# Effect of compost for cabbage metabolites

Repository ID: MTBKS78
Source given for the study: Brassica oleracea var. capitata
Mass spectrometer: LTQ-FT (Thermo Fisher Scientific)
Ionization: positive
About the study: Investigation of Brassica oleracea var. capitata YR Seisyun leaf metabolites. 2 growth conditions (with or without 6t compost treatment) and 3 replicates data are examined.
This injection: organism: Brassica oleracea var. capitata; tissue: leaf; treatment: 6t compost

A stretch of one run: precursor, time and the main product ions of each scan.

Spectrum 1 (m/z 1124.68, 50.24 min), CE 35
strong | 1066.64 1065.67 1106.61
weak | 1105.63 994.53 995.58 1038.62 1037.65

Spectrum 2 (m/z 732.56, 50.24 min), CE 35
strong | 570.47
weak | 552.53

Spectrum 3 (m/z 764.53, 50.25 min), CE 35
strong | 585.51 652.41 651.36
weak | 554.09 746.62 335.36 729.29 307.39 711.41 389.57 596.55 636.64 581.73 567.62 487.52 497.35 649.69 431.21

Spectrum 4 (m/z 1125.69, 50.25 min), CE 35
strong | 1067.71 1066.92 1107.66
weak | 1066.16 1106.59 996.72 995.67 1097.65 1039.70 1038.67 1096.63

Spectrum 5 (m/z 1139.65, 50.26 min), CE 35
strong | 1081.60 1121.64
weak | 1010.58 1053.67

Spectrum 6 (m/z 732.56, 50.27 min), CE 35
strong | 570.38
weak | 552.45

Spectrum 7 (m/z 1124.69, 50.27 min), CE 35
strong | 1066.65 1065.70 1106.68
weak | 1105.68 995.73 994.56 1096.79 1037.79 1038.68 1095.60

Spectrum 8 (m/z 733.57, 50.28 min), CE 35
strong | 571.58 570.36
weak | 570.98 715.28 586.21 521.44 535.85 716.13 612.07 411.88 654.05

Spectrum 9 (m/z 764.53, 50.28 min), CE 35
strong | 585.41
weak | 567.48 652.51 729.28 746.29 651.60 475.47 493.71 682.44 315.14 489.37 745.39 623.45 333.37 487.63 669.21 335.32 457.51

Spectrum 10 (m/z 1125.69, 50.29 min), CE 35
strong | 1067.71 1066.78 1107.73
weak | 1106.81 1066.06 996.73 1097.78 1039.73 995.56

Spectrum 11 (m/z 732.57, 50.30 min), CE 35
strong | 570.37
weak | 552.40

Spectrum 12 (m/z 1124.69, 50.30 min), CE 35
strong | 1066.67 1065.67 1106.72
weak | 1105.69 995.64 994.60 1038.79

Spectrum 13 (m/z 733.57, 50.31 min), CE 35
strong | 571.35
weak | 570.28 553.42 635.36 715.05 616.49 716.07 658.90 706.34

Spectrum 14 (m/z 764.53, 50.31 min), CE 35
strong | 585.48 652.51
weak | 651.59 567.43 335.34 729.27 746.46 309.21 493.41 606.28 745.04 231.47 441.95 728.25 633.46 555.43 723.52 241.20

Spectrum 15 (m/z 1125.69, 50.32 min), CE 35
strong | 1066.65 1067.65
weak | 1106.67 1107.75 995.63 996.60 1039.62 1038.60 1096.75 1097.69

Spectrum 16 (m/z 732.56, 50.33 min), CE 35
strong | 570.37
weak | 552.58

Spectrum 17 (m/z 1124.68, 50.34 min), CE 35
strong | 1065.63 1066.60
weak | 1106.64 1105.66 995.69 994.56 1038.64 1037.64 1095.65 1096.73

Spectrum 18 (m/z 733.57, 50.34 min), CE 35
strong | 571.44
weak | 570.34 715.74 621.51 623.34 553.59 552.82 592.70 299.24 341.23 517.42 492.31

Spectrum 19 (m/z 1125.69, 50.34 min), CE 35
strong | 1067.65 1066.63 1107.68
weak | 1106.68 995.61 996.61 1039.55 1097.62

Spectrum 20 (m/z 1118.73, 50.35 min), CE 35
strong | 1091.75 1008.37 1075.56 877.74 1090.79
weak | 962.37 795.51 654.58 781.68 816.35 930.75 910.39 990.66 808.40 500.26 994.58 662.77 963.06

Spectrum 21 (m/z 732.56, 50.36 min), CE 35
strong | 570.37
weak | 552.42 714.38

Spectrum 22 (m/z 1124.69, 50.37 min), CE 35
strong | 1066.67 1065.67
weak | 1106.64 1105.69 994.64 995.73 1096.71 1095.62

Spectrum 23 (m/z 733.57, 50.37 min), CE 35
strong | 571.43
weak | 570.39 715.58 469.43 635.55 417.19 563.02 572.28 605.40 583.53 294.37 706.33

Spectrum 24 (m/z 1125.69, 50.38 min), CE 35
strong | 1066.61 1067.66
weak | 1106.66 1107.69 995.66 996.70 1097.75 1096.63 1038.67

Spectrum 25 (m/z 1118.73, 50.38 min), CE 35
strong | 1091.57 962.55 1008.72 1075.61 752.13 763.52 863.25 1089.31 1090.53 943.67
weak | 795.06 722.58 827.55 799.41 587.79 909.44 920.37 997.56

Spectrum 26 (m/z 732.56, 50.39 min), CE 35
strong | 570.44
weak | 552.44

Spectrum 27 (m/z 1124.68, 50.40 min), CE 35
strong | 1065.66 1066.64 1106.67
weak | 1105.68 994.63 995.63 1096.68 1038.64 1037.71 1095.68

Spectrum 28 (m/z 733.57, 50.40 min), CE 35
strong | 571.37
weak | 570.25 553.34 715.55

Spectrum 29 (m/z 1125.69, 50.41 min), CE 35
strong | 1067.62 1066.59 1107.63
weak | 1106.63 996.66 995.58 1097.65 1039.64

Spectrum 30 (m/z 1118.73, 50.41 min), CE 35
strong | 1091.59 1008.68 962.82 1075.72
weak | 665.74 1101.86 782.36 602.60 1007.50 918.69 985.58 1006.01 1061.04 676.78 1032.73 849.65 732.56 1089.77

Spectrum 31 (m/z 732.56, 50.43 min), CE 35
strong | 570.32
weak | 552.47

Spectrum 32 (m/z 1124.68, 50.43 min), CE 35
strong | 1066.66 1065.68
weak | 1106.69 1105.68 995.61 994.54 1096.63 1038.78 1037.74

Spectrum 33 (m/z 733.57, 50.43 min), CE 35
strong | 571.50 570.58
weak | 715.36

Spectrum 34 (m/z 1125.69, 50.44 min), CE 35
strong | 1067.63 1066.62 1107.66
weak | 1106.65 1065.84 996.71 995.66 1039.60 1097.80

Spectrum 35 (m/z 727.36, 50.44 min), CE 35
strong | 614.38 502.28 680.69 708.89 622.35 599.50 695.42 663.75 628.53 597.39 259.41 696.18 713.57 598.25 370.39 311.05 629.49 601.68

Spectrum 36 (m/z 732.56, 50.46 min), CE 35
strong | 570.35
weak | 552.39

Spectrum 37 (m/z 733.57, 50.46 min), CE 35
strong | 571.42
weak | 570.33 553.59 552.97

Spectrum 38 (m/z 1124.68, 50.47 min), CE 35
strong | 1065.65 1066.64
weak | 1105.68 1106.65 994.56 995.62 1037.71 1095.64 1038.66

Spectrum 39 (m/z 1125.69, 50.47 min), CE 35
strong | 1066.67 1067.65 1106.64
weak | 1107.67 1065.98 995.60 996.58 1038.74 1096.61 1097.71

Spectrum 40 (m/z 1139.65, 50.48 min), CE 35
strong | 1081.61 1121.67
weak | 1010.50 1111.69

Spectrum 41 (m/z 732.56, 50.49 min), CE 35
strong | 570.39
weak | 552.53

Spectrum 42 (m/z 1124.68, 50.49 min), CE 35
strong | 1066.63 1065.69 1105.78
weak | 1106.67 994.58 995.71 1095.65 1096.75 1038.70 1037.71

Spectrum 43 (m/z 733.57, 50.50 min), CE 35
strong | 571.47 570.40
weak | 553.55 552.73

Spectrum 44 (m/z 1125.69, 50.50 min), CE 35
strong | 1067.68 1066.70 1107.70
weak | 1106.67 1066.03 995.58 996.70 1039.69 1096.61 864.51 1038.56

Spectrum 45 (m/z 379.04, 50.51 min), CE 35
strong | 310.99 309.98

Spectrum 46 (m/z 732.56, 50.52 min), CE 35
strong | 570.38
weak | 552.43

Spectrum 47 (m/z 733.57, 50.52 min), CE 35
strong | 571.39 570.57
weak | 553.59 552.57 715.56

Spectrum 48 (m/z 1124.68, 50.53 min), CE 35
strong | 1065.67 1066.65
weak | 1105.64 1106.69 994.59 995.69 1095.71 1038.70 1037.74 1096.68

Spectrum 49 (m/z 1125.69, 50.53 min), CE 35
strong | 1067.69 1066.79 1107.66
weak | 1106.58 1066.06 996.69 995.62 1039.60 1097.61

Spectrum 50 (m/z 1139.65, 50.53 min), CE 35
strong | 1081.56 1121.57
weak | 1010.72 1111.61

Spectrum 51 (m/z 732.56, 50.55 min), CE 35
strong | 570.33
weak | 552.46

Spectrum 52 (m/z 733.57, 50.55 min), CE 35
strong | 571.45 570.44
weak | 553.39 715.61

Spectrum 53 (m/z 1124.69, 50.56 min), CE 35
strong | 1065.65 1066.62
weak | 1106.63 1105.71 994.53 995.60 1095.61 1038.73 1096.70 1037.65

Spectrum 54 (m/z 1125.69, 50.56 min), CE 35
strong | 1067.62 1066.64 1107.67
weak | 1106.63 1065.84 996.62 995.66 1039.76 1097.64

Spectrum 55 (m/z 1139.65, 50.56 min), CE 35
strong | 1081.58 1121.58
weak | 1010.48 1111.54

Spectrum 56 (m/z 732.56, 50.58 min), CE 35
strong | 570.36
weak | 552.43

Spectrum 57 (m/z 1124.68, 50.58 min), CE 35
strong | 1065.66 1066.65
weak | 1105.68 1106.59 994.59 995.69 1095.71 1037.59 1096.69 1038.59

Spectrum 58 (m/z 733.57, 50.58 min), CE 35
strong | 571.34
weak | 570.27 553.46

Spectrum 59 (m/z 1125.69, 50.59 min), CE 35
strong | 1066.63 1067.64
weak | 1106.65 1107.70 995.67 996.63 1038.68 1039.62 1096.66

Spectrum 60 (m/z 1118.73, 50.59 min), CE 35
strong | 1008.60 1091.79 1090.69 1089.58 588.48 962.76 1074.68 753.30 859.51 1057.96 647.90
weak | 799.70 1100.21 902.54 544.88 833.44 920.51 1075.58

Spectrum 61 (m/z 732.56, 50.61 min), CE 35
strong | 570.38
weak | 552.44

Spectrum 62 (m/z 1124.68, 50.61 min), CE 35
strong | 1066.65 1065.71
weak | 1106.67 1105.72 994.65 995.72 1038.70 1037.70 1096.78

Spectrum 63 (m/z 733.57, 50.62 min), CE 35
strong | 571.49
weak | 570.37 553.58 715.31

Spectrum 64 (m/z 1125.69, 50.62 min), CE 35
strong | 1067.65 1066.72 1107.69
weak | 1106.67 1066.07 995.63 996.61 1038.78 1039.69 1097.73

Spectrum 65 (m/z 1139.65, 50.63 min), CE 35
strong | 1081.66 1121.64
weak | 1081.06 1010.56 1053.54

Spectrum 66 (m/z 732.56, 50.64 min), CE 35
strong | 570.34
weak | 552.52

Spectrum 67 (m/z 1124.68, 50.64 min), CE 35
strong | 1065.69 1066.65
weak | 1106.66 1105.66 995.64 994.66 1038.72 1096.76 1095.65 1037.66

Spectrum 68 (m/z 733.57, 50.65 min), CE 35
strong | 571.47 570.64
weak | 715.51 635.56 716.69 535.52 658.76 553.49 521.21 702.44

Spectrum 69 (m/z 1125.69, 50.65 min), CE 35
strong | 1066.59 1067.62
weak | 1106.66 1107.68 995.66 1096.65 996.64

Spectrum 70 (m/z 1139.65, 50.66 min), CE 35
strong | 1081.58 1121.66
weak | 1010.67

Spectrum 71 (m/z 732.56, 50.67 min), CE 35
strong | 570.52
weak | 569.88 552.50

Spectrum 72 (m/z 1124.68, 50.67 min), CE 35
strong | 1066.67 1065.71 1106.68
weak | 1105.70 995.64 994.70 1096.68 1038.71 1095.60 1037.79

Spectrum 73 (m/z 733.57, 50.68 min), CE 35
strong | 571.55 570.64
weak | 715.96 551.96 621.56 521.37 553.48 367.38 453.25 715.16 663.54 365.34 380.55 371.16 647.51 523.50 697.71 551.25

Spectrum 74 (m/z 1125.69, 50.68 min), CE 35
strong | 1066.69 1067.64
weak | 1106.66 1107.64 1065.97 995.58 1038.67 996.64 1096.64
